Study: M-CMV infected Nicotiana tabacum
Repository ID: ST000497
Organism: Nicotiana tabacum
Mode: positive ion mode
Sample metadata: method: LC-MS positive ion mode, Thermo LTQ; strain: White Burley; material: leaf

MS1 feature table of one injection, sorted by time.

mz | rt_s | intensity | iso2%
281.4 | 242 | 2.2e4 | -
246.2 | 242 | 2.2e4 | -
351.4 | 242 | 1.5e4 | -
308.2 | 242 | 3.6e4 | -
498.4 | 242 | 1.6e4 | -
313.3 | 242 | 1.4e4 | -
321.4 | 242 | 1.2e4 | -
291.2 | 242 | 1.0e4 | -
476.3 | 243 | 2.7e4 | -
147.1 | 243 | 1.8e4 | -
230.2 | 243 | 1.6e4 | -
441.4 | 243 | 1.2e4 | -
503.4 | 243 | 1.0e4 | -
803.3 | 243 | 1.2e4 | -
105.9 | 244 | 5.5e4 | -
373.4 | 244 | 3.8e4 | -
519.4 | 244 | 2.4e4 | -
368.2 | 244 | 2.2e4 | -
296.1 | 244 | 1.4e4 | -
701.4 | 244 | 1.3e4 | -
369.3 | 244 | 1.1e4 | -
478.4 | 244 | 1.0e4 | -
548.3 | 244 | 2.7e4 | -
853.3 | 244 | 2.5e4 | -
534.3 | 244 | 2.1e4 | -
876.4 | 244 | 1.7e4 | -
805.4 | 244 | 1.6e4 | -
700.2 | 244 | 1.6e4 | -
563.3 | 244 | 1.4e4 | -
553.5 | 244 | 1.3e4 | -
867.5 | 244 | 1.2e4 | -
587.6 | 244 | 1.1e4 | -
567.4 | 244 | 1.0e4 | -
192.1 | 245 | 2.2e4 | -
875.6 | 245 | 1.9e4 | -
539.4 | 245 | 1.6e4 | -
561.7 | 245 | 1.1e4 | -
869.8 | 245 | 1.0e4 | -
316.3 | 245 | 1.7e4 | -
294.2 | 245 | 1.5e4 | -
855.4 | 245 | 1.5e4 | -
397.4 | 245 | 1.3e4 | -
398.3 | 245 | 1.0e4 | -
392.2 | 246 | 2.9e4 | -
308.2 | 246 | 2.8e4 | -
562.3 | 246 | 2.2e4 | -
411.4 | 246 | 1.0e4 | -
406.3 | 246 | 1.0e4 | -
981.4 | 246 | 2.5e4 | -
486.2 | 246 | 2.5e4 | -
242.2 | 246 | 2.1e4 | -
249.2 | 247 | 3.7e4 | -
839.9 | 247 | 2.2e4 | -
841.0 | 247 | 2.1e4 | -
269.2 | 247 | 1.7e4 | -
491.5 | 247 | 1.7e4 | -
874.3 | 247 | 1.7e4 | -
354.4 | 247 | 1.5e4 | -
359.4 | 247 | 1.5e4 | -
241.4 | 247 | 1.4e4 | -
524.4 | 247 | 1.3e4 | -
243.2 | 247 | 1.0e4 | -
409.4 | 247 | 1.0e4 | -
536.3 | 247 | 2.7e4 | -
268.2 | 247 | 2.3e4 | -
447.5 | 247 | 1.6e4 | -
457.4 | 247 | 1.4e4 | -
859.5 | 247 | 1.2e4 | -
354.1 | 247 | 1.1e4 | -
687.7 | 247 | 1.1e4 | -
908.7 | 247 | 1.0e4 | -
292.3 | 248 | 2.3e4 | -
837.1 | 248 | 1.6e4 | -
873.5 | 248 | 1.1e4 | -
191.1 | 248 | 3.2e4 | -
298.3 | 248 | 1.6e4 | -
451.5 | 248 | 1.6e4 | -
293.2 | 248 | 9.6e3 | -
88.0 | 249 | 2.2e4 | -
101.0 | 249 | 1.4e4 | -
492.4 | 249 | 1.6e4 | -
793.6 | 249 | 1.1e4 | -
593.2 | 249 | 3.1e4 | -
610.1 | 249 | 1.1e4 | -
576.4 | 250 | 1.3e4 | -
485.4 | 250 | 1.7e4 | -
633.4 | 250 | 1.5e4 | -
530.3 | 250 | 1.0e4 | -
565.6 | 250 | 9.3e3 | -
969.1 | 251 | 4.0e4 | -
525.5 | 251 | 2.8e4 | -
991.5 | 251 | 2.2e4 | -
390.5 | 251 | 1.9e4 | -
560.4 | 251 | 1.8e4 | -
552.4 | 251 | 1.4e4 | -
345.4 | 251 | 1.3e4 | -
494.5 | 251 | 1.3e4 | -
539.4 | 251 | 1.3e4 | -
534.5 | 251 | 1.1e4 | -
216.2 | 251 | 4.0e4 | -
241.2 | 251 | 2.8e4 | -
389.4 | 251 | 2.6e4 | -
827.4 | 251 | 1.7e4 | -
294.2 | 251 | 1.6e4 | -
242.2 | 251 | 1.5e4 | -
828.7 | 251 | 9.9e3 | -
353.3 | 252 | 5.5e4 | -
805.4 | 252 | 5.1e4 | 26
331.3 | 252 | 2.0e4 | -
663.7 | 252 | 9.6e3 | -
373.3 | 252 | 3.2e4 | -
368.3 | 252 | 2.5e4 | -
837.2 | 252 | 2.2e4 | -
634.1 | 252 | 1.9e4 | -
839.4 | 252 | 1.8e4 | -
439.2 | 252 | 1.8e4 | -
86.3 | 252 | 1.8e4 | -
363.3 | 252 | 1.6e4 | -
326.3 | 252 | 1.4e4 | -
369.3 | 252 | 1.4e4 | -
640.5 | 252 | 1.3e4 | -
362.4 | 252 | 1.2e4 | -
670.4 | 252 | 1.1e4 | -
367.5 | 252 | 1.1e4 | -
452.4 | 252 | 9.5e3 | -
347.3 | 252 | 2.8e4 | -
254.2 | 252 | 2.1e4 | -
302.1 | 252 | 2.0e4 | -
231.3 | 252 | 1.6e4 | -
634.6 | 252 | 1.0e4 | -
341.4 | 253 | 4.7e4 | -
226.1 | 253 | 3.6e4 | -
536.2 | 253 | 3.5e4 | -
208.3 | 253 | 2.8e4 | -
240.2 | 253 | 1.7e4 | -
401.5 | 253 | 1.7e4 | -
541.5 | 253 | 1.4e4 | -
454.3 | 253 | 9.9e3 | -
531.2 | 253 | 5.3e4 | -
547.4 | 253 | 3.4e4 | -
218.1 | 253 | 2.1e4 | -
836.9 | 253 | 1.3e4 | -
333.4 | 253 | 1.2e4 | -
522.4 | 254 | 1.6e4 | -
193.2 | 254 | 1.5e4 | -
356.3 | 254 | 1.4e4 | -
361.4 | 254 | 1.2e4 | -
250.2 | 254 | 4.9e4 | -
395.4 | 254 | 2.6e4 | -
255.2 | 254 | 1.9e4 | -
187.1 | 255 | 4.0e4 | -
392.2 | 255 | 1.5e4 | -
127.1 | 255 | 1.4e4 | -
396.3 | 255 | 1.3e4 | -
309.3 | 255 | 4.0e4 | -
124.0 | 255 | 3.1e4 | -
821.1 | 255 | 2.8e4 | -
266.2 | 255 | 1.5e4 | -
291.2 | 255 | 1.3e4 | -
295.5 | 255 | 1.3e4 | -
441.4 | 255 | 1.1e4 | -
749.6 | 255 | 1.0e4 | -
144.1 | 255 | 1.0e4 | -
559.5 | 256 | 3.5e4 | -
238.2 | 256 | 2.9e4 | -
548.5 | 256 | 2.2e4 | -
270.4 | 256 | 2.0e4 | -
116.0 | 256 | 2.0e4 | -
414.3 | 256 | 1.7e4 | -
260.2 | 256 | 1.6e4 | -
411.4 | 256 | 1.6e4 | -
836.3 | 256 | 1.3e4 | -
538.2 | 256 | 1.0e4 | -
859.5 | 256 | 9.3e3 | -
271.2 | 256 | 3.7e4 | -
276.3 | 256 | 1.3e4 | -
576.4 | 256 | 1.1e4 | -
237.2 | 256 | 4.0e4 | -
406.3 | 256 | 1.7e4 | -
489.5 | 256 | 1.6e4 | -
423.8 | 256 | 1.1e4 | -
671.5 | 256 | 9.6e3 | -
424.4 | 257 | 1.7e4 | -
491.3 | 257 | 1.6e4 | -
677.5 | 257 | 1.3e4 | -
611.4 | 257 | 1.1e4 | -
461.9 | 257 | 1.1e4 | -
499.3 | 257 | 1.0e4 | -
433.4 | 257 | 3.4e4 | -
86.4 | 257 | 2.7e4 | -
268.2 | 257 | 2.1e4 | -
514.5 | 257 | 1.6e4 | -
478.4 | 257 | 1.5e4 | -
977.7 | 257 | 1.4e4 | -
459.5 | 257 | 1.2e4 | -
492.3 | 258 | 4.8e4 | -
807.5 | 258 | 4.4e4 | -
829.6 | 258 | 1.6e4 | -
824.5 | 258 | 1.1e4 | -
512.6 | 258 | 9.7e3 | -
640.4 | 258 | 9.5e3 | -
744.1 | 258 | 1.0e4 | -
442.3 | 258 | 9.6e3 | -
312.4 | 258 | 1.4e4 | -
244.3 | 259 | 1.9e4 | -
526.5 | 259 | 1.8e4 | -
210.1 | 259 | 1.5e4 | -
861.5 | 259 | 1.3e4 | -
496.5 | 259 | 1.3e4 | -
107.0 | 259 | 1.2e4 | -
176.1 | 259 | 1.1e4 | -
520.2 | 259 | 9.6e3 | -
301.3 | 260 | 4.9e4 | -
405.4 | 260 | 4.2e4 | -
413.4 | 260 | 3.8e4 | -
208.2 | 260 | 2.9e4 | -
390.3 | 260 | 2.7e4 | -
226.1 | 260 | 2.3e4 | -
839.3 | 260 | 2.1e4 | -
406.3 | 260 | 2.1e4 | -
287.4 | 260 | 1.9e4 | -
404.3 | 260 | 1.7e4 | -
427.3 | 260 | 1.5e4 | -
389.5 | 260 | 1.5e4 | -
525.5 | 260 | 1.3e4 | -
514.6 | 260 | 1.0e4 | -
356.5 | 260 | 1.0e4 | -
857.3 | 260 | 9.7e3 | -
284.4 | 260 | 2.2e4 | -
545.6 | 260 | 2.0e4 | -
300.3 | 260 | 1.7e4 | -
642.5 | 260 | 1.5e4 | -
243.3 | 260 | 1.3e4 | -
557.5 | 260 | 1.1e4 | -
493.4 | 261 | 3.4e4 | -
600.8 | 261 | 1.1e4 | -
178.1 | 261 | 3.0e4 | -
590.5 | 261 | 1.7e4 | -
761.5 | 261 | 1.1e4 | -
621.6 | 261 | 1.0e4 | -
387.3 | 261 | 9.7e3 | -
318.3 | 261 | 9.3e3 | -
578.7 | 261 | 4.8e4 | -
691.0 | 261 | 2.8e4 | -
330.3 | 261 | 1.5e4 | -
586.6 | 261 | 1.3e4 | -
707.7 | 261 | 1.1e4 | -
425.2 | 261 | 9.4e3 | -
351.4 | 262 | 1.7e4 | -
399.4 | 262 | 1.5e4 | -
251.2 | 262 | 1.3e4 | -
440.4 | 262 | 9.8e3 | -
805.4 | 262 | 4.6e4 | -
369.0 | 262 | 3.1e4 | -
355.1 | 262 | 2.0e4 | -
827.6 | 262 | 1.6e4 | -
423.4 | 262 | 1.5e4 | -
422.3 | 262 | 1.4e4 | -
459.5 | 262 | 1.3e4 | -
539.3 | 262 | 1.1e4 | -
356.2 | 262 | 9.4e3 | -
246.3 | 263 | 2.7e4 | -
561.3 | 263 | 2.1e4 | -
419.3 | 263 | 1.3e4 | -
466.4 | 263 | 1.1e4 | -
491.4 | 263 | 1.1e4 | -
473.5 | 263 | 9.3e3 | -
220.1 | 263 | 4.6e4 | -
561.6 | 263 | 2.2e4 | -
225.2 | 263 | 2.1e4 | -
490.3 | 263 | 2.0e4 | -
457.3 | 263 | 1.8e4 | -
479.3 | 263 | 9.9e3 | -
190.1 | 264 | 5.3e4 | -
428.3 | 264 | 3.4e4 | -
429.3 | 264 | 2.4e4 | -
192.1 | 264 | 1.8e4 | -
424.2 | 264 | 1.5e4 | -
464.2 | 264 | 1.3e4 | -
582.2 | 264 | 1.2e4 | -
538.3 | 264 | 1.2e4 | -
856.2 | 264 | 1.0e4 | -
380.1 | 265 | 2.7e4 | -
823.4 | 265 | 2.4e4 | -
619.4 | 265 | 9.5e3 | -
385.4 | 265 | 3.9e4 | -
387.6 | 265 | 1.6e4 | -
504.4 | 265 | 1.0e4 | -
821.4 | 265 | 9.8e3 | -
357.3 | 266 | 3.5e4 | -
92.1 | 266 | 1.5e4 | -
552.5 | 266 | 1.1e4 | -
414.3 | 266 | 1.6e4 | -
502.0 | 266 | 1.5e4 | -
825.4 | 266 | 1.4e4 | -
886.7 | 266 | 1.2e4 | -
952.5 | 266 | 9.6e3 | -
543.5 | 266 | 1.3e4 | -
507.5 | 266 | 1.1e4 | -
448.3 | 266 | 1.1e4 | -
851.5 | 267 | 5.6e4 | 20
967.3 | 267 | 3.3e4 | 28
860.4 | 267 | 3.1e4 | 30
395.4 | 267 | 2.8e4 | -
545.6 | 267 | 2.5e4 | -
863.4 | 267 | 1.7e4 | -
859.7 | 267 | 1.6e4 | -
845.5 | 267 | 1.6e4 | -
439.4 | 267 | 1.4e4 | -
882.3 | 267 | 1.3e4 | -
547.6 | 267 | 1.2e4 | -
989.5 | 267 | 1.1e4 | -
415.4 | 267 | 1.0e4 | -
472.3 | 267 | 1.6e4 | 30
437.4 | 267 | 1.5e4 | -
685.4 | 267 | 1.3e4 | -
893.5 | 267 | 1.3e4 | -
449.4 | 267 | 1.1e4 | -
407.4 | 268 | 5.0e4 | -
324.2 | 268 | 3.5e4 | -
329.3 | 268 | 3.1e4 | -
379.4 | 268 | 2.7e4 | -
226.1 | 268 | 1.7e4 | -
441.5 | 268 | 1.6e4 | -
483.4 | 268 | 1.2e4 | -
469.5 | 268 | 9.5e3 | -
222.1 | 268 | 2.4e4 | -
346.2 | 268 | 1.7e4 | -
330.3 | 268 | 1.5e4 | -
665.3 | 268 | 1.0e4 | -
636.4 | 268 | 9.6e3 | -
976.6 | 269 | 3.0e4 | -
433.4 | 269 | 1.6e4 | -
999.6 | 269 | 1.0e4 | -
368.3 | 269 | 9.7e3 | -
389.4 | 269 | 3.3e4 | -
499.5 | 269 | 1.2e4 | -
384.2 | 269 | 1.2e4 | -
435.3 | 269 | 9.4e3 | -
598.3 | 270 | 4.5e4 | -
637.6 | 270 | 2.0e4 | -
603.5 | 270 | 2.0e4 | -
638.4 | 270 | 1.9e4 | -
452.3 | 270 | 1.4e4 | -
639.5 | 270 | 1.3e4 | -
328.2 | 270 | 1.2e4 | -
383.5 | 270 | 1.1e4 | -
465.3 | 270 | 1.0e4 | -
371.5 | 270 | 9.6e3 | -
307.3 | 270 | 3.2e4 | -
626.6 | 270 | 2.4e4 | -
637.3 | 270 | 2.3e4 | -
258.2 | 270 | 2.1e4 | -
480.4 | 270 | 1.5e4 | -
308.3 | 270 | 1.5e4 | -
263.2 | 270 | 1.0e4 | -
665.7 | 270 | 9.5e3 | -
305.2 | 270 | 5.3e4 | -
291.2 | 270 | 5.1e4 | -
380.2 | 270 | 2.6e4 | -
385.4 | 270 | 2.1e4 | -
360.2 | 270 | 2.1e4 | -
313.4 | 270 | 1.8e4 | -
361.3 | 270 | 1.7e4 | -
589.8 | 270 | 1.6e4 | -
546.5 | 270 | 1.6e4 | -
273.3 | 270 | 1.4e4 | -
587.6 | 271 | 2.8e4 | -
323.3 | 271 | 1.5e4 | -
590.4 | 271 | 1.4e4 | -
881.8 | 271 | 1.0e4 | -
265.2 | 271 | 9.9e3 | -
526.3 | 271 | 1.1e4 | -
523.4 | 272 | 3.0e4 | -
524.4 | 272 | 2.8e4 | -
393.4 | 272 | 1.9e4 | -
399.4 | 272 | 4.5e4 | -
296.2 | 272 | 2.6e4 | -
522.4 | 272 | 1.7e4 | -
539.4 | 272 | 1.3e4 | -
297.3 | 272 | 1.2e4 | -
521.3 | 272 | 1.1e4 | -
610.3 | 272 | 9.9e3 | -
398.4 | 272 | 9.7e3 | -
425.3 | 273 | 4.8e4 | -
579.5 | 273 | 2.6e4 | -
252.2 | 273 | 1.8e4 | -
583.5 | 273 | 1.1e4 | -
594.3 | 273 | 9.4e3 | -
574.2 | 273 | 4.3e4 | -
357.2 | 273 | 2.1e4 | -
733.6 | 273 | 1.7e4 | -
443.3 | 273 | 1.3e4 | -
369.4 | 273 | 1.1e4 | -
728.3 | 273 | 1.0e4 | -
397.4 | 273 | 1.0e4 | -
501.5 | 273 | 9.9e3 | -
822.3 | 273 | 9.8e3 | -
578.7 | 273 | 9.5e3 | -
97.8 | 274 | 5.3e4 | -
